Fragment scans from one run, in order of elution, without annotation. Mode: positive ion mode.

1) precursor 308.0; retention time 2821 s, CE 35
mz,intensity
266.8,1
290.9,1
298.9,1
307.6,100

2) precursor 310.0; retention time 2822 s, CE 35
mz,intensity
249.7,15
263.8,12
267.7,100
281.8,14
282.8,8
283.8,6
288.9,9
291.8,67
292.9,10
300.9,15

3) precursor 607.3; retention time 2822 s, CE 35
mz,intensity
607.0,100

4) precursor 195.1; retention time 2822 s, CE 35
mz,intensity
176.8,100

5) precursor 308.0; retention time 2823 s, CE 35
mz,intensity
234.9,1
243.9,1
248.8,1
254.0,1
277.7,1
286.8,1
289.9,1
291.0,1
307.6,100

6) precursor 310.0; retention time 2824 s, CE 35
mz,intensity
309.7,100

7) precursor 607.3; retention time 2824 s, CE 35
mz,intensity
607.0,100

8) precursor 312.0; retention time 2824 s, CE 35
mz,intensity
173.1,1
194.9,1
265.9,1
266.8,1
268.8,1
269.7,1
290.9,1
294.0,1
294.8,1
311.6,100

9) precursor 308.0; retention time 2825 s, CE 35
mz,intensity
249.8,1
265.7,1
279.9,1
289.9,1
290.9,1
307.6,100

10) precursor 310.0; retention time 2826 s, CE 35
mz,intensity
250.9,1
252.0,1
263.8,1
264.9,1
268.8,1
273.8,1
289.0,1
289.8,1
292.8,1
309.6,100

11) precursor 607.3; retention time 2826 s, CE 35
mz,intensity
607.0,100

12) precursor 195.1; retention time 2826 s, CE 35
mz,intensity
176.9,1
181.1,1
193.1,1
194.7,100

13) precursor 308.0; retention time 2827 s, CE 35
mz,intensity
204.8,1
232.0,1
266.8,1
277.8,1
279.9,1
280.8,1
289.8,1
290.8,1
307.6,100

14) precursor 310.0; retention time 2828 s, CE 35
mz,intensity
309.7,100

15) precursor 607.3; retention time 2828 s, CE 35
mz,intensity
607.0,100

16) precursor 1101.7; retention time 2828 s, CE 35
mz,intensity
485.9,11
646.9,10
648.0,20
665.0,68
666.1,100
892.3,17
893.1,25
1043.4,13
1044.1,63
1084.3,56

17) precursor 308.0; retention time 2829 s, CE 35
mz,intensity
122.9,1
248.9,1
264.2,1
279.9,1
289.8,1
290.9,1
307.6,100

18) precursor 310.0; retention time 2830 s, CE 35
mz,intensity
267.7,1
282.0,1
291.2,1
291.8,1
292.9,1
300.9,1
309.6,100

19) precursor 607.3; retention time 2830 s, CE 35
mz,intensity
607.0,100

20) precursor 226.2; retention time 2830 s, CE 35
mz,intensity
225.8,100

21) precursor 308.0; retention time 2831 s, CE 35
mz,intensity
290.9,1
307.7,100

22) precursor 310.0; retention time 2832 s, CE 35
mz,intensity
186.8,1
249.7,1
251.0,1
254.0,1
263.7,1
274.8,1
288.9,1
291.8,1
293.1,1
309.6,100

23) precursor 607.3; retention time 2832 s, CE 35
mz,intensity
607.0,100

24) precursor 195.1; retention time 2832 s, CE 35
mz,intensity
175.9,1
176.8,1
194.7,100

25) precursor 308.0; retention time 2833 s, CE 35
mz,intensity
264.9,1
266.8,1
272.8,1
279.7,1
290.1,1
290.9,1
299.0,1
307.6,100

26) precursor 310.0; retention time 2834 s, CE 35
mz,intensity
239.8,5
250.9,4
251.8,7
267.7,100
268.7,29
281.8,25
290.9,8
291.9,37
292.8,21

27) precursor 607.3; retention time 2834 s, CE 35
mz,intensity
607.0,100

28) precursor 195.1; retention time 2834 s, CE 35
mz,intensity
148.8,1
152.9,1
176.0,1
194.7,100

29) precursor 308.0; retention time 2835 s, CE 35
mz,intensity
266.7,9
272.9,8
279.8,6
282.0,5
289.8,14
290.9,100

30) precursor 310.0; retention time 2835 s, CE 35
mz,intensity
172.9,14
198.0,7
246.0,9
263.7,78
265.0,19
268.8,8
274.9,7
281.8,43
291.1,7
291.8,100

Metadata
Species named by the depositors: Solanum lycopersicum
Instrument: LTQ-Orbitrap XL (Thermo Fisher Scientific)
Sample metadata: dev stage: stage 2 fruit; cultivar: Micro-Tom; organism: Solanum lycopersicum; tissue: fruit; ecotype: Micro-Tom
Title: Comparison of tomato fruit metabolites among fruit maturation
